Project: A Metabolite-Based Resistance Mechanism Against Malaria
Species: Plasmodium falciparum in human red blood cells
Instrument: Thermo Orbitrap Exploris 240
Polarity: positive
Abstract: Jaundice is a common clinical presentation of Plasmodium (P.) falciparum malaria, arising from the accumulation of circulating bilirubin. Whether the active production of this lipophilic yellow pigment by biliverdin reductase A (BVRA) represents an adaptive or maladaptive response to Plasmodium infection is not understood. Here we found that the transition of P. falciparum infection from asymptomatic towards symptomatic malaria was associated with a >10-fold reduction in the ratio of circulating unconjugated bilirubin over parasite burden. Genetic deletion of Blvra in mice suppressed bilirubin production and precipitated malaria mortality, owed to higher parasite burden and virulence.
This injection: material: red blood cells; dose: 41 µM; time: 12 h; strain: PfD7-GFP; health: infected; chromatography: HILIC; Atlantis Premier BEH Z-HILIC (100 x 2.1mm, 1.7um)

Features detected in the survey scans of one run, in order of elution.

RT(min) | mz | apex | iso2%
1.81 | 360.362 | 7.6e4 | -
1.81 | 118.122 | 7.1e4 | -
1.83 | 168.068 | 2.9e5 | -
1.83 | 194.117 | 1.5e5 | -
1.83 | 616.124 | 1.1e5 | -
1.83 | 190.047 | 7.2e4 | -
1.83 | 616.236 | 6.3e4 | -
1.84 | 195.122 | 3.4e5 | -
1.84 | 617.152 | 1.4e5 | -
1.84 | 358.206 | 9.0e4 | -
1.86 | 293.149 | 1.5e5 | -
1.88 | 466.315 | 6.5e4 | -
1.89 | 83.060 | 2.7e5 | -
1.89 | 212.072 | 1.7e5 | -
1.89 | 781.238 | 1.0e5 | -
1.89 | 364.342 | 6.3e4 | -
1.89 | 184.096 | 5.9e4 | -
1.94 | 195.122 | 3.5e5 | -
1.94 | 791.242 | 2.4e5 | -
1.94 | 68.464 | 2.1e5 | -
1.94 | 159.047 | 1.7e5 | -
1.94 | 240.152 | 6.0e4 | -
1.95 | 795.249 | 1.3e5 | -
1.95 | 162.057 | 8.4e4 | -
1.97 | 184.985 | 2.7e5 | -
1.97 | 87.026 | 6.3e4 | -
2.00 | 195.122 | 3.5e5 | -
2.00 | 258.170 | 3.0e5 | -
2.00 | 251.077 | 1.7e5 | -
2.00 | 266.138 | 9.6e4 | -
2.00 | 228.268 | 7.2e4 | -
2.01 | 68.687 | 1.0e5 | -
2.03 | 84.081 | 1.8e5 | -
2.03 | 314.180 | 1.1e5 | -
2.04 | 160.108 | 8.2e4 | -
2.06 | 83.060 | 3.1e5 | -
2.06 | 194.117 | 1.6e5 | -
2.09 | 97.076 | 5.1e5 | -
2.09 | 61.048 | 1.7e5 | -
2.09 | 617.152 | 1.1e5 | -
2.09 | 244.154 | 9.5e4 | -
2.09 | 397.153 | 7.7e4 | -
2.11 | 68.464 | 1.7e5 | -
2.11 | 353.047 | 1.3e5 | -
2.11 | 267.145 | 6.1e4 | -
2.12 | 651.144 | 3.2e5 | -
2.14 | 100.112 | 1.5e5 | -
2.14 | 674.134 | 8.9e4 | -
2.15 | 97.076 | 5.7e5 | -
2.15 | 130.086 | 2.3e5 | -
2.20 | 184.985 | 2.3e5 | -
2.20 | 172.133 | 2.2e5 | -
2.21 | 136.061 | 2.1e5 | -
2.23 | 690.109 | 9.1e4 | -
2.25 | 246.097 | 7.1e4 | -
2.28 | 152.070 | 2.3e5 | -
2.28 | 347.123 | 1.0e5 | -
2.29 | 171.149 | 2.7e5 | -
2.29 | 132.102 | 2.3e5 | -
2.29 | 785.249 | 7.6e4 | -
2.32 | 194.117 | 1.7e5 | -
2.32 | 653.140 | 1.0e5 | -
2.32 | 751.230 | 8.1e4 | -
2.34 | 184.985 | 2.4e5 | -
2.35 | 76.039 | 2.9e5 | -
2.35 | 375.321 | 6.7e4 | -
2.37 | 118.122 | 3.1e5 | -
2.37 | 377.145 | 2.3e5 | -
2.40 | 137.046 | 2.7e5 | -
2.41 | 192.159 | 6.5e4 | -
2.43 | 195.122 | 3.8e5 | -
2.45 | 194.117 | 1.5e5 | -
2.48 | 76.039 | 3.2e5 | -
2.48 | 168.065 | 3.2e5 | -
2.48 | 84.081 | 1.9e5 | -
2.48 | 200.085 | 1.3e5 | -
2.49 | 182.103 | 2.4e5 | -
2.49 | 268.104 | 1.4e5 | -
2.51 | 728.189 | 3.6e5 | -
2.51 | 184.985 | 2.2e5 | -
2.51 | 190.089 | 1.7e5 | -
2.51 | 744.163 | 1.1e5 | -
2.52 | 138.043 | 4.6e5 | -
2.54 | 246.206 | 7.4e4 | -
2.57 | 258.952 | 9.4e4 | -
2.58 | 79.022 | 2.0e5 | -
2.58 | 195.099 | 1.9e5 | -
2.58 | 375.009 | 9.3e4 | -
2.58 | 663.452 | 6.5e4 | -
2.60 | 76.039 | 3.6e5 | -
2.60 | 274.081 | 1.1e5 | -
2.61 | 680.479 | 1.3e5 | -
2.61 | 279.997 | 8.4e4 | -
2.63 | 182.103 | 4.4e5 | -
2.65 | 83.060 | 3.8e5 | -
2.66 | 81.017 | 2.7e5 | -
2.66 | 307.122 | 2.2e5 | -
2.66 | 750.218 | 1.5e5 | -
2.66 | 251.139 | 1.4e5 | -
2.68 | 356.066 | 1.3e5 | -
2.68 | 311.040 | 8.6e4 | -
2.68 | 182.086 | 5.9e4 | -
2.69 | 158.154 | 1.3e5 | -
2.71 | 194.117 | 1.3e5 | -
2.72 | 171.149 | 2.7e5 | -
2.72 | 276.101 | 1.1e5 | -
2.72 | 328.011 | 6.0e4 | -
2.74 | 76.039 | 3.4e5 | -
2.74 | 132.102 | 2.4e5 | -
2.74 | 337.132 | 2.1e5 | -
2.74 | 118.061 | 7.9e4 | -
2.74 | 137.987 | 7.4e4 | -
2.75 | 226.101 | 1.1e5 | -
2.77 | 61.040 | 3.0e5 | -
2.77 | 230.982 | 6.0e4 | -
2.79 | 90.055 | 1.7e5 | -
2.79 | 94.065 | 1.4e5 | -
2.79 | 744.163 | 8.4e4 | -
2.79 | 209.102 | 7.2e4 | -
2.80 | 166.072 | 1.4e5 | -
2.80 | 729.192 | 1.4e5 | -
2.82 | 76.039 | 3.5e5 | -
2.83 | 184.985 | 2.5e5 | -
2.83 | 118.086 | 2.2e5 | -
2.86 | 676.207 | 1.0e5 | -
2.88 | 728.189 | 3.1e5 | -
2.88 | 68.576 | 3.1e5 | -
2.88 | 669.179 | 1.1e5 | 38
2.88 | 690.108 | 9.3e4 | 41
2.88 | 617.152 | 5.8e4 | -
2.89 | 159.028 | 2.5e5 | -
2.89 | 163.123 | 1.4e5 | -
2.89 | 674.134 | 7.4e4 | 43
2.89 | 292.132 | 7.1e4 | -
2.91 | 651.144 | 4.2e5 | 31
2.91 | 124.039 | 1.7e5 | -
2.94 | 200.085 | 1.4e5 | -
2.96 | 76.039 | 3.6e5 | -
2.97 | 195.122 | 4.0e5 | -
2.99 | 188.070 | 5.0e5 | -
2.99 | 167.092 | 1.1e5 | -
3.00 | 132.102 | 2.2e5 | -
3.00 | 85.076 | 9.8e4 | -
3.02 | 685.166 | 1.5e5 | -
3.03 | 76.039 | 3.2e5 | -
3.03 | 118.086 | 2.2e5 | -
3.03 | 194.117 | 1.4e5 | -
3.06 | 684.163 | 3.5e5 | -
3.06 | 171.149 | 2.6e5 | -
3.06 | 61.040 | 1.8e5 | -
3.08 | 276.180 | 1.2e5 | -
3.08 | 269.126 | 6.4e4 | -
3.10 | 700.137 | 1.8e5 | -
3.11 | 660.213 | 7.9e4 | -
3.11 | 862.312 | 7.4e4 | -
3.13 | 707.239 | 1.1e5 | -
3.14 | 701.140 | 7.1e4 | -
3.16 | 184.985 | 2.5e5 | -
3.20 | 706.218 | 1.2e5 | -
3.22 | 194.117 | 1.4e5 | -
3.23 | 79.022 | 7.7e4 | -
3.25 | 168.065 | 2.2e5 | -
3.25 | 130.159 | 2.1e5 | -
3.28 | 114.066 | 5.8e5 | -
3.29 | 219.142 | 5.7e5 | -
3.29 | 375.321 | 8.3e4 | -
3.34 | 76.039 | 2.8e5 | -
3.36 | 168.065 | 2.1e5 | -
3.37 | 60.081 | 1.6e5 | -
3.39 | 84.081 | 1.9e5 | -
3.39 | 194.117 | 1.4e5 | -
3.40 | 218.143 | 7.7e4 | -
3.50 | 190.107 | 3.3e5 | -
3.50 | 194.117 | 1.3e5 | -
3.54 | 105.104 | 2.6e5 | -
3.59 | 104.111 | 2.1e5 | -
3.62 | 61.048 | 1.6e5 | -
3.64 | 105.104 | 3.6e5 | -
3.65 | 60.081 | 6.1e4 | -
3.67 | 231.170 | 1.0e5 | -
3.68 | 105.104 | 3.5e5 | -
3.70 | 148.114 | 4.0e5 | -
3.70 | 104.112 | 1.2e5 | -
3.71 | 207.206 | 7.2e4 | -
3.71 | 243.183 | 6.6e4 | -
3.73 | 146.117 | 6.6e4 | -
3.74 | 184.985 | 2.5e5 | -
3.74 | 147.117 | 1.3e5 | -
3.79 | 104.115 | 9.8e4 | -
3.79 | 81.017 | 9.2e4 | -
3.84 | 105.113 | 8.0e4 | -
3.84 | 130.097 | 7.0e4 | -
3.88 | 214.143 | 9.1e4 | -
3.90 | 194.117 | 1.3e5 | -
3.90 | 708.510 | 6.0e4 | -
4.02 | 84.081 | 1.7e5 | -
4.04 | 171.149 | 2.5e5 | -
4.05 | 186.149 | 1.7e5 | -
4.05 | 160.136 | 1.6e5 | -
4.05 | 194.117 | 1.4e5 | -
